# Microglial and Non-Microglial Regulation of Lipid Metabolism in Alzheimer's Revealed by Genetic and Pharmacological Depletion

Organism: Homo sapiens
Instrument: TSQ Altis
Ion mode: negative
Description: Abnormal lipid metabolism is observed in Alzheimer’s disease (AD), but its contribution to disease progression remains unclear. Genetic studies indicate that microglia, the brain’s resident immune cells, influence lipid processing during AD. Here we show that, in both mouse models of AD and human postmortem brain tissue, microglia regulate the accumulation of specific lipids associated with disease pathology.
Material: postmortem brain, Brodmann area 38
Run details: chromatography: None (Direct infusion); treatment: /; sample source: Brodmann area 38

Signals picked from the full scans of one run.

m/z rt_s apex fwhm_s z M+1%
979.7 34 5.4e4 10 - -
606.2 34 6.6e4 21 - -
972.9 34 6.2e4 11 - -
981.2 34 6.2e4 6 - -
647.4 34 6.1e4 21 - -
918.2 34 5.7e4 16 - -
609.6 34 2.2e4 6 - -
617.1 35 8.5e4 14 - -
719.9 35 8.3e4 6 - -
802.4 35 7.5e4 29 - -
953.2 35 7.3e4 6 - -
642.6 35 6.8e4 23 - -
643.5 35 6.5e4 10 - -
966.1 35 6.0e4 16 - -
636.5 35 5.1e4 9 - -
941.3 35 4.8e4 6 - -
798.1 36 1.2e5 14 - -
689.7 36 1.1e5 11 - -
740.9 36 9.2e4 24 - -
852.6 36 9.2e4 7 - -
739.9 36 8.3e4 13 - -
807.9 36 8.0e4 8 - -
934.6 36 7.9e4 11 - -
926.5 36 7.2e4 16 - -
896.4 36 6.9e4 22 - -
670.4 36 6.9e4 9 - -
803.3 36 6.8e4 9 - -
870.2 36 6.6e4 23 - -
691.5 36 6.5e4 30 - -
626.8 36 6.5e4 19 - -
707.1 36 6.0e4 22 - -
939.2 36 5.7e4 7 - -
697.8 36 5.5e4 10 - -
725.1 37 8.0e4 8 - -
917.1 37 7.5e4 11 - -
963.4 37 5.7e4 12 - -
616.2 38 8.7e4 35 - -
831.5 38 8.5e4 14 - -
827.5 38 7.7e4 19 - -
903.7 38 6.7e4 22 - -
948.4 38 5.8e4 6 - -
997.7 38 5.5e4 19 - -
632.0 38 5.4e4 9 - -
829.4 38 5.4e4 5 - -
625.8 38 4.1e4 6 - -
674.2 38 6.9e4 18 - -
957.1 38 6.5e4 10 - -
829.9 38 5.8e4 19 - -
878.6 38 5.6e4 15 - -
979.0 38 5.5e4 8 - -
970.4 38 5.3e4 17 - -
937.4 38 5.1e4 10 - -
802.8 39 1.0e5 16 - -
754.1 39 8.3e4 13 - -
813.4 39 7.6e4 8 - -
691.0 39 7.1e4 13 - -
644.4 39 6.8e4 20 - -
980.4 39 6.2e4 6 - -
909.9 39 5.4e4 10 - -
638.1 39 4.6e4 16 - -
656.9 40 9.2e4 9 1 68
856.4 40 8.8e4 19 - -
734.7 40 8.8e4 19 - -
646.8 40 8.4e4 9 - -
683.0 40 7.6e4 14 - -
883.2 40 6.9e4 7 - -
635.3 40 6.7e4 30 - -
667.4 40 6.2e4 30 - -
713.7 41 8.8e4 9 - -
825.1 41 8.8e4 7 - -
958.7 41 8.3e4 7 - -
854.5 41 6.9e4 8 - -
920.4 41 6.9e4 13 - -
995.7 41 6.2e4 18 - -
633.7 41 5.9e4 11 - -
681.8 41 5.8e4 11 - -
901.5 41 5.8e4 15 - -
912.6 41 4.9e4 6 - -
897.8 41 4.9e4 24 - -
656.5 42 7.3e4 22 - -
811.2 42 7.1e4 7 - -
628.0 42 6.2e4 14 - -
736.1 42 6.2e4 6 - -
617.9 42 5.8e4 11 - -
966.6 42 5.6e4 14 - -
951.2 42 5.5e4 4 - -
632.8 42 5.2e4 10 - -
798.7 42 1.5e5 27 - -
710.7 42 1.2e5 9 - -
938.7 42 9.2e4 9 - -
993.2 42 7.7e4 12 - -
873.0 42 7.5e4 4 - -
947.3 42 4.9e4 5 - -
757.7 43 1.3e5 27 - -
739.5 43 1.1e5 19 - -
804.9 43 8.4e4 8 - -
913.3 43 6.6e4 7 - -
669.1 43 6.6e4 10 - -
626.3 43 6.2e4 6 - -
979.3 43 5.9e4 4 - -
737.0 44 1.2e5 15 - -
698.6 44 1.1e5 24 - -
611.4 44 9.4e4 13 - -
864.4 44 8.4e4 6 - -
986.4 44 7.6e4 10 - -
655.1 44 6.9e4 11 - -
662.6 44 6.0e4 18 - -
782.1 44 6.0e4 12 - -
631.7 45 8.6e4 7 - -
917.7 45 8.2e4 8 - -
676.0 45 7.6e4 10 - -
673.6 45 6.9e4 20 - -
644.8 45 6.4e4 14 - -
973.4 45 5.9e4 7 - -
924.3 45 5.9e4 20 - -
636.8 46 6.4e4 16 - -
895.2 46 6.2e4 10 - -
621.7 46 6.1e4 6 - -
786.3 47 1.1e5 4 - -
668.3 47 6.8e4 42 - -
901.8 47 5.4e4 7 - -
910.4 47 5.2e4 12 - -
936.5 47 5.8e4 9 - -
614.5 47 5.2e4 4 - -
970.8 47 4.5e4 7 - -
737.9 48 1.2e5 14 - -
647.5 48 7.8e4 6 - -
923.2 48 7.2e4 8 - -
643.9 48 6.8e4 9 - -
670.4 48 6.2e4 11 - -
935.2 48 5.9e4 5 - -
714.1 49 8.1e4 14 - -
667.1 49 6.1e4 10 - -
983.6 49 5.9e4 6 - -
916.1 49 5.7e4 6 - -
620.5 49 5.3e4 10 - -
633.3 49 4.6e4 6 - -
709.6 50 1.0e5 6 - -
893.8 50 8.1e4 14 - -
989.2 50 7.8e4 15 - -
912.4 50 7.6e4 4 - -
869.4 50 6.9e4 6 - -
969.2 50 6.1e4 6 - -
623.9 50 5.8e4 13 - -
682.8 51 9.7e4 5 - -
899.1 51 9.1e4 6 - -
615.2 51 7.5e4 36 - -
737.4 51 7.4e4 5 - -
614.1 51 6.2e4 3 - -
951.1 51 5.9e4 5 - -
657.8 51 5.1e4 6 - -
627.4 51 7.7e4 10 - -
994.7 51 7.1e4 26 - -
677.4 51 7.0e4 26 - -
814.2 51 6.5e4 7 - -
650.2 51 6.3e4 7 - -
953.5 51 6.2e4 4 - -
830.0 51 6.1e4 7 - -
957.5 51 5.7e4 11 - -
788.0 52 1.0e5 7 - -
815.5 52 8.4e4 13 - -
677.9 52 8.2e4 6 - -
968.1 52 7.0e4 17 - -
978.3 52 6.2e4 10 - -
948.4 52 5.1e4 14 - -
761.0 53 1.1e5 8 - -
965.7 53 6.6e4 9 - -
671.1 53 6.5e4 10 - -
713.0 54 7.7e4 10 - -
926.1 54 6.8e4 6 - -
827.4 55 8.3e4 4 - -
850.4 55 8.2e4 6 - -
646.2 55 7.5e4 11 - -
620.1 55 5.6e4 10 - -
910.7 55 7.6e4 26 - -
786.0 56 1.1e5 8 - -
987.4 56 6.8e4 6 - -
822.1 57 1.2e5 4 - -
